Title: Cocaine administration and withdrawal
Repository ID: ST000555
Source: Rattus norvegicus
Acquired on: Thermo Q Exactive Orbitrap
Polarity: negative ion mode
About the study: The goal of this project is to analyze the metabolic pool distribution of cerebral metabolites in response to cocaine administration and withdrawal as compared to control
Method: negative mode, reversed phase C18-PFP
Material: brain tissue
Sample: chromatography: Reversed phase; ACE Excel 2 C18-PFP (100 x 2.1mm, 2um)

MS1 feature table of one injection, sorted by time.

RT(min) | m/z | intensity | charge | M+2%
0.65 | 971.4 | 1.8e4 | - | -
0.65 | 641.5 | 1.8e4 | - | -
0.65 | 577.1 | 1.7e4 | - | -
0.65 | 827.0 | 1.7e4 | - | -
0.65 | 791.4 | 1.7e4 | - | -
0.65 | 597.9 | 1.6e4 | - | -
0.65 | 832.1 | 1.6e4 | - | -
0.65 | 425.9 | 1.6e4 | - | -
0.65 | 802.8 | 1.6e4 | - | -
0.65 | 747.7 | 1.5e4 | - | -
0.65 | 669.9 | 1.4e4 | - | -
0.65 | 256.1 | 1.4e4 | - | -
0.65 | 902.1 | 1.4e4 | - | -
0.65 | 593.8 | 1.4e4 | - | -
0.66 | 883.4 | 3.6e4 | - | -
0.66 | 201.0 | 3.3e4 | - | -
0.66 | 328.2 | 3.2e4 | - | -
0.66 | 416.1 | 3.2e4 | - | -
0.66 | 972.5 | 3.1e4 | 1 | -
0.66 | 903.0 | 3.1e4 | - | -
0.66 | 492.8 | 2.8e4 | - | -
0.66 | 651.8 | 2.8e4 | - | -
0.66 | 431.9 | 2.8e4 | - | -
0.66 | 384.1 | 2.6e4 | - | -
0.66 | 907.0 | 2.6e4 | - | -
0.66 | 810.2 | 2.4e4 | - | -
0.66 | 348.1 | 2.3e4 | - | -
0.66 | 673.9 | 2.3e4 | - | -
0.66 | 480.8 | 2.3e4 | - | -
0.66 | 274.1 | 2.3e4 | - | -
0.66 | 796.0 | 2.2e4 | - | -
0.66 | 932.4 | 2.2e4 | - | -
0.66 | 715.9 | 2.2e4 | - | -
0.66 | 493.9 | 2.2e4 | - | -
0.66 | 144.2 | 2.1e4 | - | -
0.66 | 809.2 | 2.0e4 | - | -
0.66 | 223.0 | 1.9e4 | - | -
0.66 | 876.9 | 1.9e4 | - | -
0.66 | 921.8 | 1.9e4 | - | -
0.66 | 914.7 | 1.9e4 | - | -
0.66 | 597.7 | 1.8e4 | - | -
0.66 | 728.9 | 1.7e4 | - | -
0.66 | 534.7 | 1.7e4 | - | -
0.66 | 489.9 | 1.7e4 | - | -
0.66 | 618.9 | 1.7e4 | - | -
0.66 | 523.0 | 1.6e4 | - | -
0.66 | 945.5 | 1.4e4 | - | -
0.66 | 486.1 | 1.4e4 | - | -
0.66 | 531.9 | 1.4e4 | - | -
0.67 | 583.8 | 3.8e4 | - | -
0.67 | 441.9 | 3.6e4 | - | -
0.67 | 443.0 | 3.5e4 | - | -
0.67 | 149.1 | 3.5e4 | - | -
0.67 | 310.1 | 3.5e4 | - | -
0.67 | 985.7 | 3.5e4 | - | -
0.67 | 285.1 | 3.4e4 | - | -
0.67 | 979.9 | 3.3e4 | - | -
0.67 | 634.0 | 3.3e4 | - | -
0.67 | 833.4 | 3.2e4 | - | -
0.67 | 786.9 | 3.2e4 | - | -
0.67 | 228.2 | 2.8e4 | - | -
0.67 | 989.0 | 2.8e4 | - | -
0.67 | 759.8 | 2.8e4 | - | -
0.67 | 217.1 | 2.7e4 | - | -
0.67 | 620.9 | 2.7e4 | - | -
0.67 | 278.2 | 2.6e4 | - | -
0.67 | 363.9 | 2.6e4 | - | -
0.67 | 371.1 | 2.6e4 | - | -
0.67 | 912.9 | 2.6e4 | - | -
0.67 | 231.1 | 2.5e4 | - | -
0.67 | 859.9 | 2.4e4 | - | -
0.67 | 123.0 | 2.3e4 | - | -
0.67 | 778.7 | 2.2e4 | - | -
0.67 | 340.0 | 2.1e4 | - | -
0.67 | 588.0 | 2.1e4 | - | -
0.67 | 202.1 | 2.1e4 | - | -
0.67 | 574.8 | 2.0e4 | - | -
0.67 | 803.4 | 2.0e4 | - | -
0.67 | 931.0 | 2.0e4 | - | -
0.67 | 456.8 | 1.9e4 | - | -
0.67 | 477.9 | 1.9e4 | - | -
0.67 | 723.1 | 1.8e4 | - | -
0.67 | 748.4 | 1.7e4 | - | -
0.67 | 177.1 | 1.7e4 | - | -
0.67 | 517.8 | 1.7e4 | - | -
0.67 | 713.8 | 1.7e4 | - | -
0.67 | 655.2 | 1.6e4 | - | -
0.67 | 847.9 | 1.6e4 | - | -
0.67 | 979.0 | 1.5e4 | - | -
0.67 | 617.9 | 1.5e4 | - | -
0.67 | 166.1 | 3.8e4 | - | -
0.67 | 350.0 | 3.7e4 | - | -
0.67 | 250.1 | 3.7e4 | - | -
0.67 | 382.0 | 3.6e4 | - | -
0.67 | 116.2 | 3.0e4 | - | -
0.67 | 411.0 | 3.0e4 | - | -
0.67 | 317.1 | 2.7e4 | - | -
0.67 | 102.1 | 2.3e4 | - | -
0.67 | 362.0 | 2.3e4 | - | -
0.67 | 321.0 | 2.2e4 | - | -
0.67 | 621.8 | 1.9e4 | - | -
0.67 | 203.1 | 1.9e4 | - | -
0.67 | 994.2 | 1.7e4 | - | -
0.67 | 159.0 | 1.7e4 | - | -
0.67 | 424.7 | 1.5e4 | - | -
0.67 | 408.9 | 1.3e4 | - | -
0.67 | 639.0 | 1.1e4 | - | -
0.68 | 276.9 | 2.8e4 | - | -
0.68 | 265.0 | 2.0e4 | - | -
0.68 | 875.2 | 1.8e4 | - | -
0.68 | 559.1 | 1.6e4 | - | -
0.68 | 448.1 | 1.5e4 | - | -
0.68 | 417.1 | 1.4e4 | - | -
0.68 | 194.1 | 1.2e4 | - | -
0.69 | 369.0 | 3.9e4 | 1 | -
0.69 | 568.8 | 3.4e4 | - | -
0.69 | 579.0 | 3.3e4 | - | -
0.69 | 103.0 | 2.8e4 | - | -
0.69 | 349.0 | 2.8e4 | - | -
0.69 | 736.9 | 2.7e4 | - | -
0.69 | 407.0 | 2.3e4 | - | -
0.69 | 151.1 | 1.9e4 | - | -
0.69 | 534.1 | 1.8e4 | - | -
0.69 | 917.0 | 1.4e4 | - | -
0.69 | 920.2 | 1.3e4 | - | -
0.69 | 783.1 | 1.2e4 | - | -
0.69 | 506.2 | 1.0e4 | - | -
0.69 | 692.4 | 3.5e4 | 1 | -
0.69 | 552.9 | 3.1e4 | - | -
0.69 | 189.0 | 2.8e4 | - | -
0.69 | 205.0 | 2.7e4 | - | -
0.69 | 563.1 | 2.6e4 | - | -
0.69 | 872.7 | 2.5e4 | - | -
0.69 | 698.4 | 2.5e4 | - | -
0.69 | 521.1 | 1.8e4 | - | -
0.69 | 704.8 | 1.4e4 | - | -
0.69 | 121.1 | 1.4e4 | - | -
0.69 | 730.8 | 1.1e4 | - | -
0.70 | 888.9 | 3.8e4 | - | -
0.70 | 531.0 | 2.7e4 | - | -
0.70 | 844.3 | 2.6e4 | - | -
0.70 | 699.1 | 2.5e4 | - | -
0.70 | 671.5 | 2.0e4 | - | -
0.70 | 725.7 | 9.5e3 | - | -
0.70 | 885.1 | 8.6e3 | - | -
0.71 | 772.9 | 3.3e4 | - | -
0.71 | 386.3 | 1.3e4 | - | -
0.71 | 491.0 | 1.2e4 | - | -
0.71 | 857.1 | 9.2e3 | - | -
0.71 | 987.0 | 8.4e3 | - | -
0.71 | 892.2 | 6.1e3 | - | -
0.72 | 947.8 | 3.2e4 | - | -
0.72 | 870.0 | 1.9e4 | 1 | -
0.72 | 956.2 | 1.3e4 | - | -
0.72 | 877.9 | 1.2e4 | - | -
0.72 | 97.0 | 1.0e4 | - | -
0.72 | 644.3 | 1.0e4 | - | -
0.72 | 712.4 | 7.8e3 | - | -
0.72 | 634.3 | 6.3e3 | - | -
0.72 | 329.2 | 5.7e3 | - | -
0.72 | 883.1 | 3.6e4 | - | -
0.72 | 598.9 | 3.5e4 | - | -
0.72 | 940.9 | 2.2e4 | 1 | -
0.72 | 805.1 | 8.3e3 | - | -
0.73 | 443.9 | 2.3e4 | - | -
0.73 | 516.2 | 2.0e4 | - | -
0.73 | 702.1 | 1.6e4 | - | -
0.73 | 444.9 | 1.4e4 | - | -
0.73 | 206.1 | 1.3e4 | - | -
0.73 | 650.0 | 9.4e3 | - | -
0.73 | 431.4 | 8.9e3 | - | -
0.73 | 608.9 | 7.3e3 | - | -
0.73 | 929.0 | 7.1e3 | - | -
0.73 | 484.3 | 6.8e3 | - | -
0.73 | 539.1 | 5.8e3 | - | -
0.74 | 689.0 | 1.3e4 | 1 | -
0.74 | 456.0 | 1.2e4 | - | -
0.74 | 633.3 | 8.5e3 | - | -
0.74 | 950.1 | 6.6e3 | - | -
0.74 | 844.9 | 3.8e4 | 1 | -
0.74 | 362.1 | 2.3e4 | - | -
0.74 | 380.1 | 7.0e3 | - | -
0.74 | 348.1 | 6.8e3 | - | -
0.74 | 567.1 | 6.5e3 | - | -
0.74 | 450.0 | 6.4e3 | - | -
0.75 | 606.0 | 3.8e4 | - | -
0.75 | 158.1 | 3.7e4 | - | -
0.75 | 233.2 | 1.5e4 | 1 | -
0.75 | 159.1 | 1.2e4 | - | -
0.75 | 863.4 | 7.5e3 | - | -
0.75 | 486.1 | 6.0e3 | - | -
0.76 | 443.0 | 1.3e4 | - | -
0.76 | 479.0 | 8.8e3 | 1 | -
0.76 | 780.1 | 6.6e3 | - | -
0.77 | 316.2 | 3.3e4 | - | -
0.77 | 365.1 | 2.9e4 | 1 | -
0.77 | 605.2 | 1.1e4 | - | -
0.77 | 527.0 | 5.7e3 | - | -
0.77 | 144.1 | 2.3e4 | - | -
0.77 | 648.1 | 1.2e4 | 1 | -
